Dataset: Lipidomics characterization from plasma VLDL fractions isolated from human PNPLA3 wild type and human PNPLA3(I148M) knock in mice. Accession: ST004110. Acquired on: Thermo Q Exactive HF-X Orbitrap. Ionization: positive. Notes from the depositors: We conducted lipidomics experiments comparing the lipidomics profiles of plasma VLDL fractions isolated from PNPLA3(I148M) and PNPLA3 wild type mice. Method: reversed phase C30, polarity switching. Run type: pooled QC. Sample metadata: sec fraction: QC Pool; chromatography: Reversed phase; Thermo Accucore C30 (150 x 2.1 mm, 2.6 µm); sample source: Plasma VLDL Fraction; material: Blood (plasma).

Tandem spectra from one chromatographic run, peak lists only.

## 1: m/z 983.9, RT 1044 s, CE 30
strong (>30%): 797.7 766.4 635.8 588.1 586.9 544.0 458.9 418.6 316.6 264.3 224.2 224.2 191.9 162.7 161.4 102.1 83.9 77.2 74.0 71.0 70.9 68.1

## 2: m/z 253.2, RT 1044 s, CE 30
strong (>30%): 222.8 170.1 80.7 70.8 68.1
medium (5-30%): 161.1 147.3 138.3 133.6 104.9 80.3 74.4 66.0 62.8 58.4 58.1 57.2 53.1

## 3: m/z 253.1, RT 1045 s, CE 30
strong (>30%): 253.0 223.8 102.7 81.9 71.7 63.0
medium (5-30%): 171.2 97.6 86.1 63.6 62.8 60.7 53.3

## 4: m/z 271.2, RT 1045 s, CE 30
strong (>30%): 248.0 225.2 225.1 191.4 176.0 167.5 164.0 140.2 130.0 111.3 107.5 97.3 74.1 65.4 65.3 62.9 62.8 57.2 55.4 54.5

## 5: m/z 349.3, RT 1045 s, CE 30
strong (>30%): 293.3 238.5 237.1 222.7 222.7 151.9 123.8 119.2 115.3 113.0 96.9 87.3 80.8 77.2 77.2 74.1 74.0 68.1 65.4 62.8 52.8 51.0

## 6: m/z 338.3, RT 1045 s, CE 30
strong (>30%): 259.7 222.7 222.7 174.1 100.0 93.8 81.7 73.8 63.4
medium (5-30%): 285.7 169.1 124.4 75.5 71.6 70.5 68.7 68.7 65.5 63.4

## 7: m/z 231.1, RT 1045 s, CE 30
strong (>30%): 222.1
medium (5-30%): 155.6 138.3 115.7 111.7 101.3 65.5 63.0 62.7 57.2 55.0 51.6

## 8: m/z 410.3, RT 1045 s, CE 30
strong (>30%): 301.5 286.9 249.4 237.7 188.1 178.4 169.2 102.1 75.5 74.1 71.0 62.9 62.9
medium (5-30%): 337.7 326.9 121.8 103.1 92.8 54.5

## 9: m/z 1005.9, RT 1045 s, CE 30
strong (>30%): 948.2 301.5 221.8 221.8
medium (5-30%): 831.0 642.4 199.2 181.8 124.6 123.3 102.4 90.1 77.3 71.0

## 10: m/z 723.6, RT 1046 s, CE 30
strong (>30%): 226.0 225.3 192.9 177.8 166.7 138.3 115.7 97.9 77.0 76.9 73.8 73.7 72.9 70.7 70.6 70.6 67.8 67.8 67.7 65.1 62.6 56.3

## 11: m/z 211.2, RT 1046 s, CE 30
strong (>30%): 144.1 124.0 112.7 107.0 98.3 73.8 73.7 73.0 70.7 67.8 67.7 65.9 64.6 57.9 53.4

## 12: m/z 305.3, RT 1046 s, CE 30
strong (>30%): 301.5 227.4 171.3 157.2 73.7 73.7 70.7 70.6 70.1 67.7 65.1 65.1 65.1 65.1 65.1 57.9 55.8
medium (5-30%): 65.1

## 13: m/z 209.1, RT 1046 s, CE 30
strong (>30%): 153.5 121.3 107.6 105.3 92.8 88.9 87.1 83.9 77.1 55.8

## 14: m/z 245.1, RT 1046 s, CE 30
strong (>30%): 225.2 225.2 221.4 177.0 134.8 107.6 86.2 74.0 73.8 70.9 65.9 60.0 58.2

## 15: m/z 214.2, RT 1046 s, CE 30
strong (>30%): 168.3 128.1 108.9 107.9 106.5 96.9 92.0 91.1 88.4 88.3 80.5 79.9 77.2 77.2 76.9 68.1 65.4 65.3

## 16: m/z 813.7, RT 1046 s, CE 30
strong (>30%): 659.6 644.5 461.6 440.1 408.8 301.5 288.1 229.9 224.6 224.5 211.2 144.5 122.0 96.2 89.7 88.6 78.8 68.0 65.3 62.9 59.5 58.1

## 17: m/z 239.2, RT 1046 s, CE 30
strong (>30%): 220.9 220.9
medium (5-30%): 208.1 181.2 158.1 151.8 146.5 133.6 122.5 115.6 112.1 109.5 91.4 77.3 71.1 68.1 66.4 65.5 63.2 59.5 53.8

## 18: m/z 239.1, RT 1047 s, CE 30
strong (>30%): 210.5 187.9 168.1 156.9 155.2 148.2 145.2 91.3 77.9 77.4 77.2 74.1 74.1 71.1 71.1 65.4 62.8 62.8 62.3 59.2 55.5 53.1

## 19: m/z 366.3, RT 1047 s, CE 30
strong (>30%): 301.5 221.7
medium (5-30%): 363.2 331.1 300.8 259.1 213.9 160.3 111.2 109.2 92.8 85.9 77.4 74.1 71.0 70.8 66.0 65.5 65.5 65.4 55.6

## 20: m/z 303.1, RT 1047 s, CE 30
strong (>30%): 282.6 260.0 251.0 236.0 230.9 223.3 223.3 223.2 190.2 176.0 142.9 114.2 113.6 106.6 93.4 92.2 86.1 85.1 79.8 79.5 68.7 65.9

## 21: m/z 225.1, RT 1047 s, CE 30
strong (>30%): 223.0 128.3 103.7 97.3 77.3 74.0 65.5
medium (5-30%): 205.3 189.4 184.9 181.6 123.9 95.4 67.4 65.4 55.2 51.7

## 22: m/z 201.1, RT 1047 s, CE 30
strong (>30%): 107.5 104.7 101.2 80.7 77.3 74.0 68.1 68.1 68.1 67.2 65.4 65.3 65.2 60.7 54.6 50.5

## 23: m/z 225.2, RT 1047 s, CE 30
strong (>30%): 222.7
medium (5-30%): 216.0 166.0 126.0 113.4 80.2 74.7 71.2 68.1 65.3 62.1 58.1 57.2 54.9 52.1 50.8

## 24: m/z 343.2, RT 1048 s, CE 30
strong (>30%): 333.5 297.7 241.7 225.4 225.4 215.8 136.5 135.9 119.0 112.7 108.2 84.2 81.1 78.0 74.1 68.1 65.2 62.8 54.3 52.4 52.0 51.2

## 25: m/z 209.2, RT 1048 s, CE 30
strong (>30%): 204.2 174.6 145.0 141.4 110.7 97.1 88.4 73.9 72.7 70.9 68.0 68.0 65.4 65.4 62.7 60.3 58.2 55.5 55.2 54.6 53.9 53.3

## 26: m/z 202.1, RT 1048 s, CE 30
strong (>30%): 185.9 176.5 170.1 96.8 94.4 80.3 77.1 75.4 73.8 70.8 65.3 62.8 62.8 61.5 60.4 57.2 50.8

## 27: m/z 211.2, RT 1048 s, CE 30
strong (>30%): 165.5 157.3 138.1 132.1 125.9 124.5 120.3 101.4 93.5 92.4 84.3 77.8 73.1 71.5 71.4 70.3 66.0 63.4 63.3 62.4 50.3

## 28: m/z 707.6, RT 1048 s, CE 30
strong (>30%): 222.6
medium (5-30%): 704.2 702.6 485.8 478.9 279.7 259.5 244.1 214.4 148.0 147.3 142.6 133.4 107.6 79.6 74.1 74.0 73.8 65.6 65.4 63.0 62.9

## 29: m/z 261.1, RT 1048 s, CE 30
strong (>30%): 222.0 221.9
medium (5-30%): 234.6 140.5 123.7 114.2 113.3 102.8 99.3 93.0 86.8 77.2 74.4 71.1 68.2 65.5 65.4 65.3 62.9 60.1 52.9

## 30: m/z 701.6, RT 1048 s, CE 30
strong (>30%): 301.5 220.9 220.9
medium (5-30%): 557.9 530.6 527.5 523.3 246.2 229.3 210.8 177.3 167.3 127.1 102.1 91.1 77.3 71.2 68.2 65.7 65.6 63.1 52.9

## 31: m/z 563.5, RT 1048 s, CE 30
strong (>30%): 224.6 210.3 171.0 165.6 150.3 125.0 118.3 115.8 93.4 77.4 68.2 68.1 68.1 68.0 62.8 59.8 56.2 50.2
medium (5-30%): 56.9 52.7

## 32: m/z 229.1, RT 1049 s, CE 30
strong (>30%): 220.8
medium (5-30%): 225.7 214.4 206.0 202.3 199.8 132.5 127.0 119.4 113.7 89.0 80.6 71.1 71.0 70.4 68.2 68.2 62.7 60.6 55.8

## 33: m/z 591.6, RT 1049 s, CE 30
strong (>30%): 301.5 220.8 220.8
medium (5-30%): 546.4 540.3 528.0 230.8 225.2 214.3 133.0 130.2 124.9 102.6 99.5 82.7 74.4 66.1 66.0 65.7 63.6 61.4 61.0

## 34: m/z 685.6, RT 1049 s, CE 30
strong (>30%): 565.8 458.1 301.5 281.8 245.4 224.3 185.4 148.7 119.8 88.9 88.4 80.3 69.4 68.2 65.5 65.4 65.3 53.9 53.8
medium (5-30%): 126.9 64.1 55.7

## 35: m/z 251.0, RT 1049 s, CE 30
strong (>30%): 224.7 224.7 189.1 160.2 128.8 127.0 122.5 94.3 91.1 87.2 84.6 79.1 76.8 73.9 73.8 71.1 68.1 64.8 60.7 60.5 52.8 50.9

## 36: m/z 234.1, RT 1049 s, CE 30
strong (>30%): 210.6 200.7 135.4 128.6 88.8 67.9 67.6 66.9 65.5 63.5 62.8 62.7 61.7 61.0 57.5 57.0 55.9

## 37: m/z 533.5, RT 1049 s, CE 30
strong (>30%): 221.0
medium (5-30%): 357.6 353.2 301.5 221.0 160.7 149.1 128.3 127.8 95.6 92.6 85.5 82.3 78.6 74.7 66.1 58.2 56.7 56.6 53.6

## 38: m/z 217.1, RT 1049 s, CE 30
strong (>30%): 198.3 167.5 155.8 108.1 97.4 93.0 91.1 88.3 80.3 79.4 77.3 68.2 65.5 65.5 65.4 51.9 50.9

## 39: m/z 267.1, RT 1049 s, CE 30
strong (>30%): 243.8 227.8 225.6 211.5 187.9 162.1 155.4 126.3 116.7 106.1 105.2 88.4 84.9 77.2 76.8 74.9 74.0 68.1 68.1 65.4 60.5 59.2

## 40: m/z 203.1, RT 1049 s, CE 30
strong (>30%): 200.0 170.0 159.9 137.9 136.9 107.6 107.6 105.6 102.1 73.8 60.5 53.7 52.8 50.4

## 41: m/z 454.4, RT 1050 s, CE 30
strong (>30%): 301.5 221.6 221.5
medium (5-30%): 355.3 239.0 193.2 187.9 178.0 124.4 122.4 111.1 78.0 76.3 71.8 71.6 71.6 68.8 68.7 66.1 63.6 50.7 50.2

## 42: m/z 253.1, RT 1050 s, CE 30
strong (>30%): 222.9 62.9
medium (5-30%): 238.0 221.1 186.0 176.7 171.3 167.2 148.7 138.4 91.2 81.7 71.0 70.1 68.2 68.1 65.5 62.9 59.9 57.5 56.4 52.3

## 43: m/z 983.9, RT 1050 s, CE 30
strong (>30%): 534.1 348.3 321.5 320.2 261.3 224.2 174.1 173.6 153.7 152.2 91.1 78.2

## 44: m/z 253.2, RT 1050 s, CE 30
strong (>30%): 195.5 194.3 188.2 126.1 94.5 85.8 80.6 78.1 77.2 74.0 74.0 68.0 65.4 62.8 60.4 54.6 51.2

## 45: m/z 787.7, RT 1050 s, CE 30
strong (>30%): 741.1 362.5 301.5 301.5 278.2 174.8 152.8 141.8 128.4 100.2 94.1 89.0 69.8 65.9 63.5
medium (5-30%): 98.8 73.6

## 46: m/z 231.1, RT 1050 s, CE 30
strong (>30%): 223.8 117.5
medium (5-30%): 190.9 143.4 125.4 118.9 109.4 102.2 100.7 77.4 71.1 68.1 67.5 65.5 65.4 65.4 65.4 63.2 58.3

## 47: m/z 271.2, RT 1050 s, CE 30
strong (>30%): 262.2 226.0 225.2 205.8 203.3 187.0 182.9 172.7 172.5 169.6 146.9 135.1 132.2 124.3 108.2 86.0 84.5 81.2 65.5 62.9 62.8 60.4

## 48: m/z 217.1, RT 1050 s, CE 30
strong (>30%): 132.6 130.8 115.3 92.5 88.4 84.5 77.3 75.1 65.4 65.0 53.3

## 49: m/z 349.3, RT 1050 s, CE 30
strong (>30%): 223.1
medium (5-30%): 265.2 252.8 226.4 225.5 165.7 133.4 132.5 91.8 73.9 68.0 66.9 65.3 65.3 65.3 62.9 62.8 62.8 60.5 58.6 55.8 53.4

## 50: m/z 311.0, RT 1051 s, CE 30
strong (>30%): 301.5 245.1 223.1 222.7 216.8 187.3 180.4 172.6 159.3 157.8 157.1 150.9 134.1 109.7 85.2 71.6 68.8 68.8 68.6 68.3
medium (5-30%): 183.2 89.1

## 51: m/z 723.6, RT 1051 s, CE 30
strong (>30%): 301.5 222.1
medium (5-30%): 630.8 572.9 563.7 497.9 441.8 346.7 275.8 224.0 209.1 171.9 166.3 159.0 143.9 113.3 103.1 97.7 81.0 68.3 62.9 51.9

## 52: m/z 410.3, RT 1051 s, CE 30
strong (>30%): 301.5
medium (5-30%): 407.4 356.2 275.6 238.9 210.8 148.2 148.0 141.6 124.9 102.0 101.6 81.7 74.1 71.1 70.9 68.9 68.1 65.5 62.9 57.5 53.0

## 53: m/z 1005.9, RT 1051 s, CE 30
strong (>30%): 301.5 221.8
medium (5-30%): 655.9 627.1 465.3 388.2 370.2 342.5 168.5 130.3 127.3 101.0 91.1 89.4 77.4 77.3 71.1 71.0

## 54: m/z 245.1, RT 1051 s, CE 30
strong (>30%): 228.2 225.3 107.7 105.0 87.1 85.8 84.5 80.6 77.4 74.1 71.1 71.1 68.2 65.9 65.4 53.8

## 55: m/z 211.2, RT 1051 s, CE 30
strong (>30%): 166.2 134.9 116.5 101.7 84.0 80.0 78.7 77.4 77.3 77.3 77.3 74.7 74.0 68.2 68.1 65.6 65.4 62.9 56.8

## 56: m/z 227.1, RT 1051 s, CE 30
strong (>30%): 224.9 224.9 194.4 185.3 174.6 159.4 151.8 143.1 85.1 71.6 65.5 63.6 63.4 56.3 55.2 52.6

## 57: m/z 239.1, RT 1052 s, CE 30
strong (>30%): 204.1 154.2 153.3 153.0 132.4 117.0 104.2 102.5 102.3 97.1 75.6 73.5 62.9 62.9 57.6 54.4 52.7

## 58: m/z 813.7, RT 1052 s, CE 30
strong (>30%): 534.2 301.5 222.7 222.7 174.6 77.7 73.9 71.1
medium (5-30%): 141.7 91.7 88.5 59.8

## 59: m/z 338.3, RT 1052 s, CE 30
strong (>30%): 222.8 65.4
medium (5-30%): 310.8 301.5 291.6 250.5 189.7 151.8 149.8 107.6 96.1 95.6 80.1 76.8 74.0 71.0 71.0 68.0 65.4 62.9 62.9 60.2

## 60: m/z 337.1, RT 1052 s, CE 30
strong (>30%): 304.5 301.5 268.9 224.3 224.3 186.8 142.6 112.6 111.8 85.0 84.2 73.9 73.9 70.9 65.3 63.5 59.3 56.5 51.2

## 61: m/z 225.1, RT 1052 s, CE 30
strong (>30%): 222.4
medium (5-30%): 173.9 150.1 112.9 103.4 101.3 80.0 74.6 74.0 71.1 68.2 68.1 65.4 65.4 65.4 64.9 60.4 60.3 57.4

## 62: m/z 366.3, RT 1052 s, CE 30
strong (>30%): 221.7
medium (5-30%): 301.5 296.2 229.3 159.7 133.7 104.6 102.5 101.8 91.3 90.2 85.8 80.9 68.1 65.5 65.4 53.4

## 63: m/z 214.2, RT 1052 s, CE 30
strong (>30%): 169.2 151.2 139.0 138.3 133.6 113.2 103.2 101.3 95.4 95.3 85.8 85.5 66.0 65.9 54.5 53.4 53.2
